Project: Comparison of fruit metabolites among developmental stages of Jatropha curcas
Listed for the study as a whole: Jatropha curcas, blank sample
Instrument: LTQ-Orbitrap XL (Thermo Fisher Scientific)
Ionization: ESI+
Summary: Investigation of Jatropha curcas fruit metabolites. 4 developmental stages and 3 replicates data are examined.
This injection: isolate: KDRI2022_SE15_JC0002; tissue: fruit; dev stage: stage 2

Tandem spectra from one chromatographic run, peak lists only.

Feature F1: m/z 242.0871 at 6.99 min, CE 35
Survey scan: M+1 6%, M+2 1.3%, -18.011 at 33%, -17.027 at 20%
	188.9143 | 203
	206.9612 | 147
	224.0145 | 999
	224.8635 | 320

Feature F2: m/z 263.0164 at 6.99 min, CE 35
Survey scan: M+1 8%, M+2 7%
	102.0664 | 67
	130.0465 | 172
	167.1483 | 54
	172.0297 | 86
	172.9422 | 56
	198.9902 | 158
	215.8901 | 124
	217.0247 | 733
	221.0391 | 230
	226.9629 | 179
	228.0207 | 147
	231.0284 | 57
	232.9626 | 55
	234.9739 | 175
	244.2614 | 693
	245.0820 | 999
	246.2562 | 176
	253.9048 | 69

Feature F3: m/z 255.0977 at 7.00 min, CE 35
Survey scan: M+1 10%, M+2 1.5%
	123.0346 | 999
	219.1878 | 22
	237.2359 | 60

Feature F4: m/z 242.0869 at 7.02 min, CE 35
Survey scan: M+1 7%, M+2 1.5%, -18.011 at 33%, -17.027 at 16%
	188.9408 | 242
	206.1927 | 22
	206.9520 | 198
	224.0818 | 999
	224.8656 | 509

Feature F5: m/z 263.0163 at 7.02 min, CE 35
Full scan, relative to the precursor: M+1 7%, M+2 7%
	116.0834 | 62
	130.1246 | 81
	145.0880 | 61
	146.1593 | 60
	184.9267 | 48
	191.1183 | 49
	203.1498 | 55
	216.1805 | 484
	217.0750 | 435
	217.9509 | 77
	220.8169 | 191
	227.2056 | 94
	228.0659 | 97
	234.1396 | 57
	243.2808 | 262
	244.1426 | 962
	245.0458 | 999
	246.0658 | 98

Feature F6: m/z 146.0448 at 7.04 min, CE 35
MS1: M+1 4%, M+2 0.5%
	72.0267 | 75
	74.0457 | 103
	99.0821 | 90
	100.0469 | 219
	116.9998 | 49
	118.0440 | 999
	119.1617 | 29
	127.0188 | 216
	128.0493 | 45
	130.1553 | 38

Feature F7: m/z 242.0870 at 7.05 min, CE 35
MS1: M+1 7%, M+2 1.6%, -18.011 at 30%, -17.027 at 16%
	189.0317 | 203
	206.7640 | 189
	224.1222 | 999
	224.9697 | 355

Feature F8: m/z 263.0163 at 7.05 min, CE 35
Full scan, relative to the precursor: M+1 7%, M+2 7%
	129.1417 | 63
	130.1371 | 77
	134.1478 | 130
	146.1081 | 98
	173.1406 | 72
	215.9609 | 514
	217.0794 | 236
	220.8077 | 158
	226.1391 | 92
	227.1117 | 82
	228.0802 | 75
	233.9051 | 109
	243.2065 | 221
	244.1545 | 999
	245.0403 | 902
	252.8375 | 68
	253.9148 | 67
	254.7465 | 81

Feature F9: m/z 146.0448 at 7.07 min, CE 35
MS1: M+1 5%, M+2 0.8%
	72.0115 | 85
	73.9882 | 115
	99.0828 | 55
	100.0325 | 214
	118.0077 | 999
	119.1349 | 38
	126.9709 | 152
	128.0311 | 38
	130.0592 | 26

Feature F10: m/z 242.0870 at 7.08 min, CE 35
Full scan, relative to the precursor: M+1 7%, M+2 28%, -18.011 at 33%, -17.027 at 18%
	129.1433 | 37
	173.0862 | 23
	180.9311 | 26
	188.9331 | 195
	196.1287 | 28
	197.1661 | 21
	205.1626 | 32
	207.0691 | 134
	224.1118 | 999
	224.9065 | 490
	233.7699 | 25

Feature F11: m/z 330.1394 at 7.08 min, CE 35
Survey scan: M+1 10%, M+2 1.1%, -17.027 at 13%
	148.1742 | 21
	163.1053 | 33
	240.1487 | 38
	258.9841 | 52
	294.9612 | 999
	296.1193 | 44
	312.0470 | 134
	312.8929 | 323
	314.1335 | 31
	322.0924 | 30

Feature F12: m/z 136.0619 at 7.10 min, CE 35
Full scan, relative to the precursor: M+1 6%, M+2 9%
	57.0885 | 180
	68.9776 | 43
	69.9474 | 30
	72.0335 | 39
	72.9781 | 59
	86.0261 | 999
	89.0068 | 693
	91.0113 | 383
	92.9811 | 111
	99.0788 | 120
	100.0486 | 39
	107.0299 | 669
	108.0697 | 115
	112.0228 | 260
	117.1180 | 962
	118.0972 | 312
	119.9809 | 41
	127.9101 | 249
